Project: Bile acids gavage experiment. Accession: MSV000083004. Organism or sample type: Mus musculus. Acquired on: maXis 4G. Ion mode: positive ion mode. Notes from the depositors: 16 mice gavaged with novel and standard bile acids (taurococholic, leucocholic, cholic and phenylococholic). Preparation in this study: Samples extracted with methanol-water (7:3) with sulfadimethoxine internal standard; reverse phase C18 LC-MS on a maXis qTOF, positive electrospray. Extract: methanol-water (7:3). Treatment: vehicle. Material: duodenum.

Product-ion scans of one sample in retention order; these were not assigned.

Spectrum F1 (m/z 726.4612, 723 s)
minor at m/z 687.438.
intermediate at m/z 686.436.
dominant at m/z 685.432.

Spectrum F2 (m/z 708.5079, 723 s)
minor at m/z 439.199 497.271 553.333 609.394 665.456.
intermediate at m/z 496.268 552.329 608.393 664.454.
dominant at m/z 495.264 551.326 607.389 663.450.

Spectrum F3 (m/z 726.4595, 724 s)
minor at m/z 687.439.
intermediate at m/z 686.437.
dominant at m/z 685.433.

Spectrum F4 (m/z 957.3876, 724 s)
minor at m/z 158.965 277.180 291.148 293.172 294.140 294.174 294.940 295.100 296.154 297.126 297.161 416.875 422.259 685.441 686.446.
intermediate at m/z 293.134.
dominant at m/z 226.948 295.150.

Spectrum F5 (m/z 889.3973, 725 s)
minor at m/z 90.978 112.051 156.043 161.022 162.019 176.031 179.104 216.924 226.861 229.144 235.093 280.959 309.164 576.455 641.520 685.435.
intermediate at m/z 158.962.
dominant at m/z 226.950.

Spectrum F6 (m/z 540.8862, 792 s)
minor at m/z 179.098 191.936 195.094 233.114 297.162 320.864 404.918 407.095 497.268 538.294 538.508.
intermediate at m/z 336.931.
dominant at m/z 200.952.

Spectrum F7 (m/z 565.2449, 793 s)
minor at m/z 97.064 223.912 229.082 281.296 290.907 352.916 359.907 379.251 379.925 430.913 497.158 505.304.
intermediate at m/z 90.977 465.228 498.268.
dominant at m/z 158.963 226.948 497.255.

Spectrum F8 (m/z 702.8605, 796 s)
minor at m/z 90.976 158.964 200.948 227.949 294.934 430.909 497.259.
intermediate at m/z 362.924.
dominant at m/z 226.950.

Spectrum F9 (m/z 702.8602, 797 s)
minor at m/z 227.958 294.937 430.911 497.270.
intermediate at m/z 158.962 362.923.
dominant at m/z 226.950.

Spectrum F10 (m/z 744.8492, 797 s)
minor at m/z 184.075 227.958 270.981 294.937 296.025 310.932 337.930 378.918 404.917 437.171 446.909 472.901 514.894 540.881 704.800.
intermediate at m/z 226.950.
dominant at m/z 200.951 336.923.

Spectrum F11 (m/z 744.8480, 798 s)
minor at m/z 104.112 135.004 184.075 268.932 270.971 344.870 362.928 378.908 404.913 416.871 417.239 472.920 477.286 553.941 561.271.
intermediate at m/z 226.951 336.925.
dominant at m/z 200.952.
